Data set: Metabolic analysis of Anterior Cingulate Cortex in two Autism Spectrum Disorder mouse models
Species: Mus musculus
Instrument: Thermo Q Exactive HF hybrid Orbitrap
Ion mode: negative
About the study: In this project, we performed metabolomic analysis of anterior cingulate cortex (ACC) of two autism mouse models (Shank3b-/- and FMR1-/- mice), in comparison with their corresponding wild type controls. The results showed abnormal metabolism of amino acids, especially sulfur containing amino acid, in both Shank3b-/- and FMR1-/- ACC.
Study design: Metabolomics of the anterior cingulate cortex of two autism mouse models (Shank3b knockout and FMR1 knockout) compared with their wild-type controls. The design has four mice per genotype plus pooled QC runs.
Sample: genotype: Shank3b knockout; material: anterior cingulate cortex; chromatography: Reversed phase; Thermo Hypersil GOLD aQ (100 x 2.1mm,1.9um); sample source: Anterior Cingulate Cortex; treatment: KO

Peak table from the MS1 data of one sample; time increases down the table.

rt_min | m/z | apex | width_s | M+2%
11.34 | 116.9071 | 1.7e5 | 2 | -
11.35 | 115.9233 | 4.1e5 | 2 | -
11.35 | 215.1658 | 3.4e5 | 4 | -
11.35 | 116.9317 | 2.3e5 | 2 | -
11.36 | 329.2343 | 3.7e5 | 5 | -
11.37 | 207.1396 | 1.1e5 | 4 | -
11.38 | 115.8985 | 3.5e5 | 4 | -
11.39 | 236.0396 | 1.1e5 | 15 | -
11.40 | 115.9162 | 1.9e5 | 12 | -
11.42 | 115.9432 | 3.6e5 | 5 | -
11.42 | 116.9513 | 2.1e5 | 12 | -
11.43 | 155.1083 | 1.2e5 | 6 | -
11.45 | 234.8205 | 1.8e5 | 105 | -
11.45 | 451.1442 | 1.3e5 | 4 | -
11.47 | 233.1189 | 9.6e5 | 4 | -
11.47 | 189.1290 | 5.0e5 | 4 | -
11.47 | 271.2074 | 3.2e5 | 4 | -
11.47 | 251.1295 | 2.0e5 | 4 | -
11.47 | 116.9331 | 1.9e5 | 15 | -
11.47 | 269.1765 | 1.2e5 | 5 | -
11.50 | 386.2558 | 1.6e5 | 7 | -
11.51 | 383.2448 | 2.3e5 | 4 | -
11.51 | 227.1660 | 2.1e5 | 6 | -
11.52 | 269.0859 | 2.4e5 | 3 | -
11.52 | 388.2716 | 2.2e5 | 6 | -
11.56 | 115.9168 | 1.7e5 | 15 | -
11.58 | 187.1345 | 4.6e5 | 4 | -
11.58 | 1402.9706 | 2.1e5 | 4 | -
11.58 | 160.9006 | 1.0e5 | 4 | -
11.60 | 115.9440 | 3.5e5 | 2 | -
11.60 | 116.9517 | 2.0e5 | 3 | -
11.60 | 1403.4710 | 1.4e5 | 6 | -
11.60 | 1402.7186 | 1.2e5 | 4 | -
11.60 | 160.9727 | 1.2e5 | 14 | -
11.61 | 115.8979 | 3.4e5 | 2 | -
11.61 | 116.9054 | 2.0e5 | 2 | -
11.62 | 240.1612 | 6.8e5 | 15 | -
11.62 | 251.1659 | 3.0e5 | 4 | -
11.62 | 115.9171 | 1.7e5 | 3 | -
11.62 | 287.2235 | 1.5e5 | 10 | -
11.63 | 116.9526 | 1.9e5 | 4 | -
11.63 | 1403.2197 | 1.6e5 | 6 | -
11.63 | 1403.7192 | 1.0e5 | 6 | -
11.64 | 155.1083 | 1.3e5 | 8 | -
11.66 | 370.0703 | 2.9e5 | 4 | -
11.66 | 199.1345 | 2.0e5 | 4 | -
11.66 | 299.0272 | 1.3e5 | 5 | -
11.66 | 323.1544 | 1.2e5 | 4 | -
11.66 | 116.9060 | 2.0e5 | 6 | -
11.67 | 115.8985 | 3.7e5 | 5 | -
11.68 | 241.1452 | 3.4e5 | 18 | -
11.68 | 115.9426 | 2.7e5 | 2 | -
11.70 | 593.1319 | 2.5e5 | 4 | -
11.70 | 115.8996 | 2.7e5 | 3 | -
11.71 | 329.1913 | 3.7e5 | 3 | -
11.71 | 115.9168 | 1.5e5 | 7 | -
11.72 | 115.9162 | 1.8e5 | 7 | -
11.72 | 405.2293 | 2.8e5 | 4 | -
11.73 | 116.9068 | 1.9e5 | 3 | -
11.75 | 115.9432 | 3.5e5 | 7 | -
11.75 | 116.9514 | 2.0e5 | 7 | -
11.76 | 339.2296 | 1.9e5 | 5 | -
11.76 | 199.8516 | 4.3e5 | 150 | -
11.76 | 115.9234 | 3.3e5 | 1 | -
11.76 | 116.9313 | 2.1e5 | 1 | -
11.76 | 305.0827 | 1.2e5 | 5 | -
11.76 | 115.9451 | 1.9e5 | 1 | -
11.79 | 115.8999 | 2.3e5 | 2 | -
11.81 | 445.1881 | 3.8e5 | 5 | -
11.82 | 115.9238 | 2.8e5 | 2 | -
11.82 | 160.9392 | 2.6e5 | 2 | -
11.83 | 201.1501 | 2.1e5 | 4 | -
11.84 | 318.7782 | 1.2e5 | 49 | -
11.85 | 190.0753 | 1.9e5 | 47 | -
11.85 | 352.2219 | 1.8e5 | 6 | -
11.87 | 351.2186 | 8.4e5 | 6 | -
11.87 | 220.1475 | 6.0e5 | 4 | -
11.87 | 393.1022 | 3.3e5 | 4 | -
11.88 | 213.1502 | 1.8e5 | 5 | -
11.89 | 316.7798 | 1.0e6 | 65 | -
11.89 | 195.1395 | 4.1e5 | 3 | -
11.89 | 239.1295 | 4.1e5 | 3 | -
11.89 | 344.8805 | 1.8e5 | 52 | -
11.90 | 271.1922 | 2.3e5 | 5 | -
11.91 | 249.1502 | 1.3e5 | 5 | -
11.91 | 315.1974 | 5.0e5 | 4 | -
11.92 | 333.2081 | 4.5e5 | 4 | -
11.92 | 233.1189 | 2.1e5 | 4 | -
11.92 | 214.8600 | 6.3e5 | 107 | -
11.92 | 231.9392 | 2.4e5 | 179 | -
11.92 | 309.1716 | 1.7e5 | 4 | -
11.94 | 116.9512 | 2.5e5 | 4 | -
11.94 | 140.9310 | 2.1e5 | 165 | -
11.94 | 187.1345 | 1.6e5 | 11 | -
11.94 | 223.0195 | 1.5e5 | 58 | -
11.95 | 229.1815 | 2.2e5 | 4 | -
11.95 | 214.8751 | 1.3e5 | 123 | -
11.95 | 287.0389 | 1.4e5 | 49 | -
11.95 | 300.7852 | 1.1e5 | 66 | -
11.96 | 203.9465 | 1.0e6 | 216 | -
